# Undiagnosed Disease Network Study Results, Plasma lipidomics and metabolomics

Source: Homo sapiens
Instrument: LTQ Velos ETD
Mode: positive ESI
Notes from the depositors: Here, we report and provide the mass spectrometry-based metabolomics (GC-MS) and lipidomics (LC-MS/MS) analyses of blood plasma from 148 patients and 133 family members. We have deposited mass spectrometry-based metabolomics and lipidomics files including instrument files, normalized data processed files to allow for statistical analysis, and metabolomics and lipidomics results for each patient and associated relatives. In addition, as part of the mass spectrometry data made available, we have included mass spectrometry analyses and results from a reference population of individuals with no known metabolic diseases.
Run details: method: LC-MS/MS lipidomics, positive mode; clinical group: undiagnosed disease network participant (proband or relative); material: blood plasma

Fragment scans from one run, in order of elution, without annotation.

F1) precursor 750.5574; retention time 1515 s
[(433.3546,1000)|(432.3516,607)|(434.3571,230)|(264.2688,153)|(451.3649,139)|(493.3765,128)|(450.3616,91)|(641.5743,55)|(492.3752,52)]

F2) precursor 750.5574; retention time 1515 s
[(433.2514,1000)|(432.2597,636)|(671.4852,305)|(434.2704,246)|(390.1784,240)|(732.4953,214)|(364.1173,146)|(731.5443,129)|(632.4517,95)|(670.7953,85)|(672.4884,76)|(387.2020,56)|(361.2828,54)|(689.3404,51)|(715.5195,44)|(626.5195,43)|(733.5127,41)]

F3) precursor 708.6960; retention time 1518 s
[(632.5203,1000)|(690.6096,989)|(650.6750,855)|(691.5552,413)|(673.5630,369)|(650.0350,335)|(411.3357,260)|(652.4070,198)|(672.5802,172)|(603.6209,106)|(648.5852,104)|(663.4479,101)|(654.5717,90)|(692.9252,80)|(635.4789,79)|(578.2046,78)|(661.4963,76)|(520.4637,76)|(227.1396,75)|(645.6437,75)|(662.4113,72)|(655.4800,71)|(521.7979,65)|(325.2234,64)|(574.4701,64)|(651.6287,61)|(589.0692,60)|(634.4996,59)]

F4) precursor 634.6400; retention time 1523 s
[(265.2720,1000)|(264.2687,748)|(634.6491,674)|(266.2741,293)|(283.2825,212)|(282.2795,158)|(616.6361,125)|(253.2721,118)|(252.2689,98)|(368.3894,74)|(284.2850,62)]

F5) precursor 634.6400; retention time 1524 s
[(616.6025,1000)|(265.2476,346)|(264.2614,233)|(266.2399,163)|(604.6042,135)|(617.4693,42)]

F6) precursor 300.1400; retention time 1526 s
[(283.2312,1000)|(200.1953,294)|(282.3518,292)|(290.9116,192)|(222.0948,180)|(212.2194,117)|(80.9789,97)|(242.2342,66)|(203.8713,64)|(272.3136,56)|(254.1883,54)|(280.1051,50)|(265.1077,47)|(249.0846,45)]

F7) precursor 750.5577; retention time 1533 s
[(453.3638,1000)|(432.2853,852)|(491.3771,545)|(561.4778,533)|(733.5825,354)|(732.6135,312)|(451.4075,307)|(479.3733,304)|(390.2901,231)|(715.5703,195)|(465.3785,173)|(547.5532,170)|(690.5389,156)|(575.6014,156)|(533.4614,156)|(507.4825,150)|(477.3789,123)|(519.4069,119)|(364.2695,114)|(626.6475,112)|(731.7578,100)|(505.4648,92)|(392.2296,87)|(563.4229,80)|(493.4624,69)|(714.4535,68)|(663.5712,68)|(549.4836,65)]

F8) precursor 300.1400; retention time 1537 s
[(283.0851,1000)|(282.1318,662)|(242.8988,363)|(241.0251,342)|(254.1723,304)|(240.0157,274)|(226.1468,243)|(264.1443,191)|(222.1193,190)|(218.0545,175)|(255.9836,128)|(260.0952,125)|(237.0710,124)|(225.1047,94)|(212.1194,92)|(105.0528,90)|(265.0852,79)|(194.0312,76)|(223.1343,61)|(179.1622,58)|(138.9512,57)|(257.8307,51)|(209.0266,46)]

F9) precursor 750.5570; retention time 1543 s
[(453.3438,1000)|(491.3392,411)|(451.3032,321)|(477.3373,314)|(561.4205,293)|(575.5158,240)|(733.5876,190)|(750.5624,133)|(465.3559,120)|(479.3414,111)|(505.4705,111)|(563.5233,103)|(535.5314,81)|(549.4827,72)|(547.5340,70)|(732.6423,62)|(493.4166,58)|(589.5118,54)|(533.4246,54)|(715.5594,51)|(463.3840,49)|(507.3838,48)|(519.4825,41)]

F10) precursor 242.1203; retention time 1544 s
[(181.9817,1000)|(223.9849,934)|(225.1182,573)|(183.1363,433)|(206.2253,252)|(169.0890,249)|(196.1629,244)|(183.9976,190)|(214.0815,151)|(200.0317,145)|(198.1509,132)|(199.1265,104)|(168.1293,92)|(112.1177,87)|(98.0773,81)|(210.2133,79)|(186.0890,78)|(185.0471,69)|(142.0067,65)|(122.9871,59)|(124.0676,53)|(156.0728,50)|(153.9986,48)|(140.1597,48)|(101.0143,42)|(155.0195,40)|(152.9266,40)]

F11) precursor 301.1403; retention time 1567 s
[(240.1730,1000)|(245.0656,516)|(138.9646,247)|(197.1046,247)|(283.0883,230)|(113.0023,207)|(226.9644,186)|(157.0737,166)|(242.1599,162)|(173.0835,147)|(271.2494,143)|(174.0871,141)|(255.1558,116)|(135.0951,115)|(79.0565,110)|(123.1542,107)|(253.0338,96)|(109.0838,93)|(243.0017,93)|(161.1667,92)|(171.1684,92)|(114.9782,80)|(153.1478,71)|(270.2472,65)|(187.2299,63)|(259.2101,62)|(230.9942,53)|(209.0726,46)]

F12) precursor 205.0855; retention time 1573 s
[(148.9774,1000)|(104.9928,152)|(187.0576,122)|(163.1220,60)|(177.2129,44)]

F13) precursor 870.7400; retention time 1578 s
[(853.6194,1000)|(573.4034,189)|(599.4313,189)|(575.4180,161)|(574.4256,160)|(598.4306,142)|(572.4232,141)|(852.8901,114)|(835.6169,80)|(571.4141,64)|(601.4411,50)|(597.4564,50)]

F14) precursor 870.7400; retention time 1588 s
[(853.6591,1000)|(577.4694,207)|(575.4791,205)|(576.4919,198)|(597.4611,148)|(573.4535,136)|(574.4655,135)|(596.4537,114)|(548.4462,101)|(852.8581,96)|(549.4489,88)|(835.6732,85)|(572.4742,68)|(599.4684,67)|(598.4587,51)|(571.4576,48)]

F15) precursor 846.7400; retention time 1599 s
[(829.7349,1000)|(549.4855,382)|(548.5117,375)|(601.5265,300)|(600.5367,202)|(547.5140,191)|(575.4988,190)|(574.5102,179)|(811.6802,100)|(828.9143,98)|(546.4977,63)|(573.5222,55)|(603.5151,52)|(599.5635,49)]

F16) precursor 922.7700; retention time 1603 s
[(905.7216,1000)|(601.4999,452)|(600.4993,380)|(602.4968,362)|(603.4978,318)|(904.7412,217)|(625.5153,171)|(599.5076,158)|(627.4966,138)|(623.4869,135)|(626.5065,134)|(624.5029,126)|(622.4995,101)|(575.4992,93)|(574.5596,90)|(887.7760,84)|(649.4817,61)|(648.4892,53)|(573.4868,43)]

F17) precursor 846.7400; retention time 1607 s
[(829.5740,1000)|(601.4224,231)|(549.4306,231)|(550.4390,220)|(551.4209,202)|(548.4235,167)|(600.4424,159)|(811.5739,154)|(573.4150,144)|(547.4051,138)|(575.4127,121)|(572.4104,99)|(574.4077,96)|(546.3972,82)|(577.5305,45)|(576.4058,45)]

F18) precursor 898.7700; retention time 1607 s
[(881.7275,1000)|(601.5009,262)|(600.5240,237)|(599.5177,185)|(880.7612,136)|(598.5038,103)|(603.5115,93)|(602.5257,86)|(863.7565,59)]

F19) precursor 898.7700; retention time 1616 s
[(881.6797,1000)|(601.4706,186)|(599.4850,174)|(603.4802,173)|(602.5026,161)|(600.4981,141)|(598.4854,130)|(880.6832,107)|(863.6779,79)|(625.4950,42)|(576.4417,41)]

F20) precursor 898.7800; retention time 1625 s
[(881.6874,1000)|(576.4873,799)|(577.4600,722)|(575.4750,295)|(625.4308,208)|(624.4535,164)|(880.7437,122)|(601.4616,115)|(600.4726,99)|(863.6560,78)|(599.4675,68)|(578.4565,66)|(579.5386,56)|(623.4598,47)|(287.1885,45)|(288.1885,40)]

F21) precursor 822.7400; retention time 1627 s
[(523.4161,1000)|(549.4233,948)|(577.4358,831)|(522.4230,828)|(548.4432,703)|(525.3947,627)|(524.3974,583)|(551.3998,562)|(576.4576,561)|(550.4131,474)|(805.7196,427)|(521.4498,299)|(579.4631,209)|(547.4247,197)|(605.4703,176)|(575.4360,154)|(578.4695,133)|(604.4822,117)]

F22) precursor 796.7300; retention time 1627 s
[(496.3934,1000)|(523.4073,943)|(497.3961,821)|(522.4266,815)|(551.4519,768)|(550.4496,613)|(579.4769,497)|(495.4006,399)|(524.4006,373)|(525.4061,359)|(578.4705,337)|(779.6312,307)|(521.4259,278)|(549.4405,210)|(577.5336,104)|(553.4644,82)|(552.4583,76)|(494.4678,72)|(607.5818,52)|(778.7950,48)]

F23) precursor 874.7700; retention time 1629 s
[(857.6557,1000)|(575.4479,514)|(577.4549,440)|(576.4596,419)|(603.4488,393)|(574.4348,365)|(602.4659,337)|(601.4761,252)|(856.7783,121)|(600.4451,116)|(839.6508,112)|(573.4103,107)]

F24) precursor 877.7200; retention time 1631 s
[(597.4087,1000)|(621.4116,625)|(623.4092,220)|(595.4131,192)|(575.3831,120)|(599.4163,63)|(859.6539,57)|(860.6505,47)|(598.3846,43)]

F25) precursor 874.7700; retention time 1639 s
[(857.7309,1000)|(601.4810,326)|(577.5080,320)|(600.4953,285)|(576.4949,251)|(575.4969,203)|(579.4874,183)|(578.5287,170)|(574.5008,130)|(839.6866,129)|(599.4883,62)|(856.8731,59)|(602.5255,53)|(603.6111,53)|(573.4854,41)]

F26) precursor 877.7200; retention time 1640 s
[(621.4123,1000)|(597.4153,908)|(599.4514,484)|(595.4221,379)|(622.4536,127)|(575.4195,108)|(598.4227,99)|(623.4429,95)|(577.4491,64)|(600.4402,57)|(596.4243,53)|(860.6968,43)]

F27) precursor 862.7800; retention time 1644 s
[(845.6680,1000)|(563.4209,723)|(603.4417,722)|(565.4214,693)|(564.4313,664)|(602.4329,580)|(562.4167,502)|(589.4330,347)|(577.4172,288)|(588.4212,287)|(576.4492,240)|(827.5988,153)|(561.4047,151)|(601.4664,146)|(575.4469,128)|(844.9918,114)|(590.4412,83)|(587.4345,80)|(591.4168,79)|(574.3909,41)]

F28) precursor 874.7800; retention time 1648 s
[(857.6813,1000)|(601.4471,383)|(577.4788,379)|(579.4509,364)|(578.4661,355)|(575.4465,266)|(600.4229,258)|(576.4692,212)|(839.6211,173)|(574.4537,163)|(552.4417,144)|(553.5087,124)|(551.4269,110)|(856.8309,83)|(599.4663,78)|(603.4624,76)|(550.4329,60)|(573.4598,53)|(602.4748,52)|(605.5484,43)]

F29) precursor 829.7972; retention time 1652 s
[(570.5475,1000)|(523.4738,486)|(225.2201,77)|(109.1008,53)|(272.2961,49)|(95.0856,45)|(249.0747,45)|(605.0637,45)|(123.1187,44)|(683.5546,44)|(344.0269,44)|(376.2393,43)|(780.1300,42)]

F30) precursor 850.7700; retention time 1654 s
[(550.4854,1000)|(551.4460,967)|(577.4683,546)|(576.4864,458)|(579.4572,355)|(605.4829,323)|(549.4882,314)|(578.4908,300)|(833.6881,289)|(604.4944,240)|(575.4703,123)|(603.5007,57)]

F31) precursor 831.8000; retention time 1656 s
[(572.4780,1000)|(571.5157,831)|(524.4166,348)|(525.4041,325)|(570.5198,230)|(575.3918,169)|(549.3842,137)|(523.4166,127)|(603.4401,92)|(814.6746,82)|(577.5059,54)|(813.6909,51)]

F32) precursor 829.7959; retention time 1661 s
[(570.5479,1000)|(523.4722,463)|(225.2216,111)|(272.2967,83)|(95.0853,76)|(109.1011,50)]

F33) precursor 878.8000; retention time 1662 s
[(623.3967,1000)|(861.5832,847)|(597.3996,808)|(604.4672,783)|(579.4330,783)|(578.4210,751)|(599.4490,673)|(577.4235,573)|(603.4393,562)|(580.4475,557)|(605.4470,532)|(581.4283,327)|(602.4199,188)|(576.4465,178)|(575.4075,159)|(601.4463,123)|(843.7207,100)|(606.4423,66)|(625.4282,47)]

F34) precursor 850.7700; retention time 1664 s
[(577.4403,1000)|(576.4700,788)|(553.4727,628)|(552.4749,618)|(551.4818,486)|(550.4767,272)|(575.4884,219)|(579.4655,182)|(833.5855,159)|(578.4742,155)|(605.4667,112)|(549.4634,107)|(604.4426,56)]

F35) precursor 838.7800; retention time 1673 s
[(538.4247,1000)|(565.4432,993)|(539.4232,991)|(564.4575,804)|(579.4390,667)|(578.4690,532)|(537.4568,346)|(563.4563,225)|(821.6534,211)|(551.4501,194)|(553.4262,173)|(552.4231,163)|(577.4681,143)|(550.4147,101)|(593.4681,90)|(592.4634,68)|(567.4258,57)|(566.4041,56)]

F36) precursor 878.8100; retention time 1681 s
[(578.5107,1000)|(579.4263,726)|(604.4979,532)|(605.4576,446)|(577.5357,355)|(861.6848,173)|(603.4958,152)|(860.8114,60)]

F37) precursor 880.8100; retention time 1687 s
[(580.4752,1000)|(599.4401,906)|(579.4948,837)|(625.4552,669)|(581.4763,664)|(606.4764,593)|(605.4932,390)|(607.4885,387)|(578.5028,355)|(863.7269,267)|(577.4863,204)|(604.5202,142)|(603.4733,107)|(597.4472,47)|(582.5697,42)]

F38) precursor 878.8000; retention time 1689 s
[(579.4726,1000)|(578.4998,954)|(605.5085,607)|(604.5244,521)|(577.5403,335)|(861.6517,233)|(603.5284,151)|(576.5154,56)|(580.4973,56)|(581.5048,48)]

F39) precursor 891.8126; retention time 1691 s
[(592.5292,1000)|(591.5684,583)|(604.5496,571)|(603.5756,305)|(874.7662,165)]

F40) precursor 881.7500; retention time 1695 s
[(599.5162,1000)|(625.5349,860)|(597.4950,174)|(601.5042,141)|(577.5096,136)|(600.5046,110)|(626.5091,97)|(603.5204,96)]

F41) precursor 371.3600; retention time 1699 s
[(244.1519,1000)|(260.1783,671)|(258.1613,574)|(274.1949,567)|(245.1361,562)|(288.1854,543)|(259.1611,536)|(216.1266,485)|(289.1886,468)|(243.1702,458)|(234.1495,455)|(204.1227,442)|(162.0412,442)|(261.1625,410)|(161.0547,387)|(230.1157,386)|(190.0912,348)|(147.0378,346)|(134.9998,316)|(148.0297,316)|(149.0305,314)|(176.0530,294)|(203.1267,291)|(215.0925,280)|(217.1283,271)|(248.1612,270)|(136.0129,266)|(220.1217,265)]

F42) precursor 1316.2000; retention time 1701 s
[(1297.8392,1000)|(1298.8773,379)|(1293.1857,250)|(1257.1998,166)|(1256.1921,129)|(1092.9358,128)|(1227.0140,127)|(982.0104,111)|(1271.0200,89)|(1167.9413,66)]

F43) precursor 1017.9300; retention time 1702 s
[(369.2986,1000)|(649.5269,540)|(647.5994,243)|(493.4728,76)|(565.4351,73)]

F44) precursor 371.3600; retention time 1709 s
[(244.1640,1000)|(245.2091,834)|(260.2296,745)|(289.2664,725)|(288.2342,713)|(162.1173,661)|(258.2108,596)|(234.2025,595)|(261.2290,584)|(216.1357,580)|(259.2096,569)|(190.1256,523)|(204.1232,504)|(136.0433,483)|(161.1655,462)|(235.2986,456)|(148.0730,448)|(147.0687,427)|(189.1209,407)|(135.0603,399)|(219.1808,386)|(275.3273,385)|(243.1391,384)|(149.0765,383)|(205.1348,377)|(274.2522,352)|(191.1540,351)|(287.2940,350)]

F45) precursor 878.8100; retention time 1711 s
[(605.5031,1000)|(577.5787,949)|(579.4490,834)|(551.4696,104)|(861.6856,104)|(578.5292,83)|(604.8493,76)]

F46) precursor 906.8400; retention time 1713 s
[(606.4803,1000)|(607.4407,934)|(605.4816,753)|(604.4854,432)|(889.6631,238)|(633.4774,206)|(578.4583,191)|(632.4882,181)|(579.5256,166)|(603.4810,141)|(577.4780,93)|(631.5069,49)]

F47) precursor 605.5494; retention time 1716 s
[(605.5567,1000)|(265.2649,673)|(267.2800,226)|(341.3230,175)|(247.2395,171)|(321.2897,133)|(531.5037,114)|(266.3285,82)|(135.0665,71)|(249.2574,57)|(151.0996,55)|(149.0927,53)|(137.0750,41)|(293.3145,38)|(165.1407,34)|(163.1021,30)|(323.2838,29)|(340.3502,28)]

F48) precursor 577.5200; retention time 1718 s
[(577.5129,1000)|(265.2426,808)|(239.2109,372)|(247.2373,192)|(313.2737,180)|(321.3009,163)|(503.4183,104)|(135.0313,101)|(137.0455,69)|(151.0374,64)|(149.0599,61)|(165.1072,57)|(123.0870,49)|(221.1873,47)|(163.0935,42)]

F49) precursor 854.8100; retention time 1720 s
[(581.4844,1000)|(580.5384,791)|(552.4899,604)|(553.4589,575)|(579.5840,250)|(551.5154,200)]

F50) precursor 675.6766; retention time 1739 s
[(306.2487,1000)|(305.2454,565)|(370.3553,380)|(307.2517,348)|(580.7996,158)|(588.5354,135)|(100.9009,130)|(190.1358,128)|(611.8521,119)|(541.2116,117)]

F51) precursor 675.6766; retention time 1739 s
[(306.1938,1000)|(305.1679,729)|(369.2789,481)|(307.1829,398)|(370.4056,68)|(657.7260,50)]
